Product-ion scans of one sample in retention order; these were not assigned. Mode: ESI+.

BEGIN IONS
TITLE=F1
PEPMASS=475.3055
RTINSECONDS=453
103.0752 2
147.1020 1
200.9519 3
333.1837 3
475.3044 100
END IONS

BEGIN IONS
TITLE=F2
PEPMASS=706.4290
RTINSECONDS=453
89.0603 1
95.0845 2
149.1312 1
158.9643 1
177.1087 2
226.9519 2
263.2340 1
307.2666 3
308.2616 1
309.2740 1
349.1763 1
368.8838 1
378.9111 1
507.2732 3
640.3891 1
640.8979 1
644.0139 1
670.8911 1
680.7342 1
681.3934 1
703.4361 1
706.4276 100
END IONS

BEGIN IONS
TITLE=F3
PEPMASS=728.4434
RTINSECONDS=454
89.0610 2
133.0858 2
158.9635 2
216.9234 2
255.2308 28
256.2344 6
307.2635 8
308.2639 2
507.2716 3
508.2777 3
662.4059 8
662.9080 2
713.5083 2
728.4417 100
END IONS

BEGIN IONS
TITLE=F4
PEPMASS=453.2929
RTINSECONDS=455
103.0754 3
289.1616 3
453.2916 100
END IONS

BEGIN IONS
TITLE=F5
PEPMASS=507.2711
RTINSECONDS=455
504.8057 5
507.2706 100
END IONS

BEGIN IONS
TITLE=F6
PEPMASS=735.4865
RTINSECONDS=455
200.9504 10
216.9210 7
226.9530 5
305.2454 8
326.8949 3
706.4353 10
706.9328 4
735.4888 100
END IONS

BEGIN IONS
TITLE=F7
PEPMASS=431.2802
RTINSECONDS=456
90.9768 7
138.9915 4
158.9637 7
226.9490 7
301.1430 4
311.2952 6
431.2786 100
END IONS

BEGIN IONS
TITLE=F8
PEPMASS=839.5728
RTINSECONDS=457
158.9631 1
226.9515 2
362.9257 1
430.9092 1
772.4709 3
772.9796 2
773.4729 1
839.5701 100
END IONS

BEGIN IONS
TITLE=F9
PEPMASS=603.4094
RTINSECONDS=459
90.9734 7
200.9540 11
262.9262 6
283.2667 5
311.2900 6
601.4136 6
603.4087 100
END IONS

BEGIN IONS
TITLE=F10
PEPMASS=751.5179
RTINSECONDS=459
750.4567 1
750.9615 1
751.5175 100
END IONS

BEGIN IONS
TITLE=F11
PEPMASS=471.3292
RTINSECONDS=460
200.9506 3
468.3399 11
469.3467 4
471.3286 100
END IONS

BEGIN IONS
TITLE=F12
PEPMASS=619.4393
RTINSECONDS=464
289.9438 1
331.9556 1
351.9589 1
393.9709 2
413.9743 1
415.9746 1
455.9892 1
457.9820 1
475.9944 2
477.9901 3
540.0056 8
541.0104 1
558.0175 3
619.4391 100
END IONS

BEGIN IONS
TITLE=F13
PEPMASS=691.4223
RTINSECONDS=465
158.9638 3
216.9230 4
226.9510 6
352.9000 2
625.3851 2
691.4240 100
END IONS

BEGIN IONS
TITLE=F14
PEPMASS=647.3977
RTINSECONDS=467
120.9870 1
133.0874 1
200.9523 1
226.9492 1
307.2636 3
308.2682 1
626.3801 1
644.0031 1
645.0161 1
647.3959 100
END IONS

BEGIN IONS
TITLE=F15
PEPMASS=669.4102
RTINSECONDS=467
128.9548 3
158.9621 5
200.9513 14
307.2665 4
533.1193 4
603.3741 14
603.8830 7
604.3751 4
622.0342 7
626.0485 3
669.4132 100
END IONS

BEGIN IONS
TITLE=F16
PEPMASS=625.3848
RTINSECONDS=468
331.9543 2
351.9589 1
393.9711 3
413.9770 2
415.9727 2
455.9866 3
457.9868 1
475.9923 3
477.9894 5
540.0065 13
541.0103 3
558.0172 4
559.0206 1
622.0295 100
623.0330 25
625.3855 27
END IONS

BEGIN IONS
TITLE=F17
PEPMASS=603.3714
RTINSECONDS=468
95.0843 1
144.0772 1
307.2620 2
603.3716 100
END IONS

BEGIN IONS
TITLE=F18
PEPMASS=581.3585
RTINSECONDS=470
307.2634 2
308.2635 1
581.3579 100
END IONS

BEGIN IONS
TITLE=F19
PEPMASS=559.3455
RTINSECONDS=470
133.0841 1
307.2633 2
308.2682 1
559.3454 100
END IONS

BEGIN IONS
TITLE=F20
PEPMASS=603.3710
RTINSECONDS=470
90.9748 3
200.9511 5
216.9187 3
537.3300 13
537.8380 12
538.3323 4
538.8392 3
603.3724 100
END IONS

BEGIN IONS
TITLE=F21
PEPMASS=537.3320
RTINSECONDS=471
89.0605 1
200.9505 1
307.2626 3
308.2663 1
537.3315 100
END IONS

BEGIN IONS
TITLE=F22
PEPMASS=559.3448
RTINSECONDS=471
90.9753 1
158.9640 1
226.9509 1
307.2654 4
308.2654 1
419.2200 1
493.3054 1
557.3793 1
559.3441 100
END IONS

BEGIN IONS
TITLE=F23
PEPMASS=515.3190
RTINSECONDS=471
89.0599 1
95.0865 1
307.2625 3
308.2683 1
515.3182 100
END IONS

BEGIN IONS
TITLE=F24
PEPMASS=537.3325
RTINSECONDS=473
133.0856 5
158.9614 5
200.9525 25
282.2786 5
307.2639 7
471.2892 10
471.7883 7
497.2752 4
537.3318 100
END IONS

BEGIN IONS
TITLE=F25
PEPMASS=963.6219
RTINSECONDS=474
226.9499 1
307.2600 1
308.2668 1
963.6232 100
END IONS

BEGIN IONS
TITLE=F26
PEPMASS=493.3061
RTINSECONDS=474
158.9619 3
493.3062 100
END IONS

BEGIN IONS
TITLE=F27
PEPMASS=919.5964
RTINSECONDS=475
226.9509 1
644.0182 1
919.5974 100
END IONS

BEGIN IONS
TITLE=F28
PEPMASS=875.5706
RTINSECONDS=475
875.5707 100
END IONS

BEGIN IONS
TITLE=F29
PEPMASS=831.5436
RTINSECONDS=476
831.5441 100
END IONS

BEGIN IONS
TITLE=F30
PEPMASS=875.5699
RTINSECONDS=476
226.9532 1
875.5711 100
END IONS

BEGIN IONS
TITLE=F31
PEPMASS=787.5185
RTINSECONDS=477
787.5182 100
END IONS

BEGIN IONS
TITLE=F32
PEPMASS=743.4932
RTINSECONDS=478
743.4919 100
END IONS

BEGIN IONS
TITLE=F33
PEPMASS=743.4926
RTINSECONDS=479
200.9520 1
743.4923 100
END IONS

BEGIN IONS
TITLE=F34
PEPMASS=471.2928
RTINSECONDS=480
93.0703 2
199.0971 2
200.9541 4
307.2636 4
471.2940 100
END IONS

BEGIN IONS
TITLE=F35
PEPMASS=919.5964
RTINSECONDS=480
919.5973 100
END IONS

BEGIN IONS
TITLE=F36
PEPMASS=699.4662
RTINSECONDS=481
90.9771 1
158.9637 1
226.9517 1
232.9120 1
699.4659 100
END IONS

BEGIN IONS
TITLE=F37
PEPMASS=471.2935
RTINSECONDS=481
80.9479 16
200.9498 20
471.2920 100
END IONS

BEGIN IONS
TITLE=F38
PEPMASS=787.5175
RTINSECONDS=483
787.5182 100
END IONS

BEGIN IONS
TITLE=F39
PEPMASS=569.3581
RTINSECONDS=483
158.9647 2
226.9514 1
283.2613 3
567.3873 100
569.3586 28
END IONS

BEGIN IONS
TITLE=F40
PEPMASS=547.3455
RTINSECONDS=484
119.0870 1
128.9552 1
133.0889 1
158.9637 1
226.9495 1
283.2648 7
284.2703 2
307.2631 1
479.3293 1
545.3950 1
547.3452 100
END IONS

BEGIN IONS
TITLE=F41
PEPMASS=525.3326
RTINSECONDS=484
283.2633 9
284.2682 2
523.3602 68
525.3323 100
END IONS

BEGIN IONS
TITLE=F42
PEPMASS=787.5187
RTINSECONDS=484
158.9654 1
200.9527 1
226.9553 1
307.2620 1
310.9218 1
378.9158 1
787.5189 100
END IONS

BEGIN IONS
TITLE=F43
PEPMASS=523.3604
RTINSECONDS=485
283.2636 16
284.2681 5
523.3597 100
END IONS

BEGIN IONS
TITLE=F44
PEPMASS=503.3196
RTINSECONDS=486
128.9508 1
283.2638 11
284.2671 1
503.3188 100
END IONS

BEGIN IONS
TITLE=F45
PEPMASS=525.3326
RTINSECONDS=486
128.9520 4
283.2646 4
522.6001 3
523.3566 20
525.3351 100
END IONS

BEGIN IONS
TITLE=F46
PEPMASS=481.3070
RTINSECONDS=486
283.2619 8
284.2645 2
479.3359 7
481.3058 100
END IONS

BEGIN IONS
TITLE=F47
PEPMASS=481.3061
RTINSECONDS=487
90.9749 1
283.2645 7
284.2657 2
479.3325 2
481.3057 100
END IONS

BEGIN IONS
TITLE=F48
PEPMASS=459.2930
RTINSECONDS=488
128.9537 9
200.2012 6
227.2034 5
283.2644 13
459.2920 100
END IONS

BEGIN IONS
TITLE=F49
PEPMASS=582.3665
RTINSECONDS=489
133.0866 1
309.2792 5
310.2827 1
582.3663 100
END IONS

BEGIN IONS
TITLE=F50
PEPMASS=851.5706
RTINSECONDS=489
283.2622 1
851.5707 100
END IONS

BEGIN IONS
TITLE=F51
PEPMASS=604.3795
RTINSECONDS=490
64.9776 4
200.9497 15
216.9210 11
218.9283 5
307.2604 8
309.2746 5
336.9223 4
538.3357 5
538.8407 8
604.3819 100
END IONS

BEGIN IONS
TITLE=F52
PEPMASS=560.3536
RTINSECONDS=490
309.2805 5
310.2795 1
560.3532 100
END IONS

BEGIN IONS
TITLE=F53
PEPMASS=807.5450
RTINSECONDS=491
807.5446 100
END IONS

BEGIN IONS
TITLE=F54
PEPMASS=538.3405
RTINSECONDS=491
200.9512 2
309.2792 6
310.2806 1
538.3402 100
END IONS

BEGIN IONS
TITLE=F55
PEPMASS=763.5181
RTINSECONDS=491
763.5184 100
END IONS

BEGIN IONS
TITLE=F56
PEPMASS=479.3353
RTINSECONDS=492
90.9773 8
158.9635 6
216.9214 4
477.3177 4
479.3346 100
END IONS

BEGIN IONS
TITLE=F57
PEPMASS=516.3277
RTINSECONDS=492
309.2783 5
310.2838 2
516.3267 100
END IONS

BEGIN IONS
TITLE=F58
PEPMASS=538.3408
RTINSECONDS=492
158.9629 1
200.9532 5
256.2585 1
282.2824 1
309.2785 4
310.2812 1
538.3397 100
END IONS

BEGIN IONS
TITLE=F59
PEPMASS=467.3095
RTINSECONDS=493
133.0836 4
309.2779 12
467.3081 100
END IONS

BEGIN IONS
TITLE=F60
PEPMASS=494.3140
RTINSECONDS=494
309.2779 4
310.2841 1
311.2910 1
494.3139 100
END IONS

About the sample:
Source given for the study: Marine Sediment
Mass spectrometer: impact
Material: marine reef sediment
Method: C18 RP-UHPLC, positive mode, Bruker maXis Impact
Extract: 50% methanol
Study: SEED Sediment Samples Dec 2018
Repository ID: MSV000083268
